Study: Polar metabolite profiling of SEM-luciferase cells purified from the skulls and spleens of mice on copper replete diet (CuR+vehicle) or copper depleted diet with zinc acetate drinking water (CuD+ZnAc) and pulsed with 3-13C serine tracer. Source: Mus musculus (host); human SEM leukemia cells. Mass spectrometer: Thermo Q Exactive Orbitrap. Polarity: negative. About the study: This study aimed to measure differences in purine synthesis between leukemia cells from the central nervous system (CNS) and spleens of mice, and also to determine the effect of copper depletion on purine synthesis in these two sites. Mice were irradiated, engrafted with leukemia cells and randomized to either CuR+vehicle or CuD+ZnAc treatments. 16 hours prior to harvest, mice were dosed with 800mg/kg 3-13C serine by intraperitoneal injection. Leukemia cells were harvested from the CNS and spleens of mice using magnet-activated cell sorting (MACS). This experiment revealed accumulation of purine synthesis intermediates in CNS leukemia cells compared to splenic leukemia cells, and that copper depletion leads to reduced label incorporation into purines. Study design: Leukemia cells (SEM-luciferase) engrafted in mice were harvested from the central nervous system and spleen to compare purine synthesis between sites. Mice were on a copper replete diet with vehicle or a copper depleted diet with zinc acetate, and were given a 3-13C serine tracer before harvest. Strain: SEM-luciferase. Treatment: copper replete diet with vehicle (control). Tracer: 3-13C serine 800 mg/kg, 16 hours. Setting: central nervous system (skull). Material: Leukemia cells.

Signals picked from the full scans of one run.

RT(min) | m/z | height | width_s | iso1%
7.23 | 330.062 | 9.8e5 | 14 | -
7.23 | 220.984 | 9.5e5 | 11 | -
7.23 | 290.993 | 7.6e5 | 13 | -
7.23 | 199.806 | 7.3e5 | 13 | -
7.23 | 390.050 | 2.9e5 | 10 | -
7.25 | 157.037 | 4.3e6 | 18 | -
7.25 | 288.998 | 2.3e6 | 11 | -
7.25 | 294.992 | 2.1e6 | 13 | -
7.25 | 192.989 | 1.2e6 | 14 | -
7.25 | 226.040 | 9.1e5 | 29 | -
7.25 | 642.023 | 3.1e5 | 13 | -
7.25 | 317.016 | 2.5e5 | 9 | -
7.27 | 303.003 | 1.5e6 | 13 | -
7.27 | 421.077 | 1.3e6 | 17 | -
7.27 | 134.865 | 1.2e6 | 11 | -
7.27 | 229.977 | 7.5e5 | 85 | -
7.27 | 363.075 | 6.1e5 | 14 | -
7.27 | 219.046 | 6.0e5 | 15 | -
7.27 | 391.068 | 5.7e5 | 18 | -
7.27 | 305.000 | 5.3e5 | 11 | -
7.27 | 341.976 | 4.5e5 | 29 | -
7.27 | 149.046 | 3.4e5 | 7 | -
7.29 | 213.982 | 2.1e6 | 102 | -
7.29 | 351.039 | 7.5e5 | 18 | -
7.29 | 202.973 | 6.3e5 | 11 | -
7.29 | 162.840 | 5.4e5 | 6 | -
7.31 | 357.069 | 4.7e5 | 40 | -
7.31 | 222.982 | 4.0e5 | 18 | -
7.31 | 193.014 | 3.7e5 | 10 | -
7.31 | 196.066 | 3.5e5 | 6 | -
7.31 | 540.988 | 3.3e5 | 7 | -
7.33 | 339.058 | 4.7e6 | 20 | 10
7.33 | 317.033 | 1.5e6 | 26 | -
7.33 | 134.865 | 1.1e6 | 22 | -
7.33 | 232.984 | 5.8e5 | 16 | -
7.33 | 307.031 | 5.2e5 | 7 | -
7.33 | 307.068 | 3.5e5 | 10 | -
7.34 | 289.038 | 3.8e6 | 18 | -
7.34 | 311.063 | 1.9e6 | 15 | -
7.34 | 217.049 | 1.6e6 | 18 | -
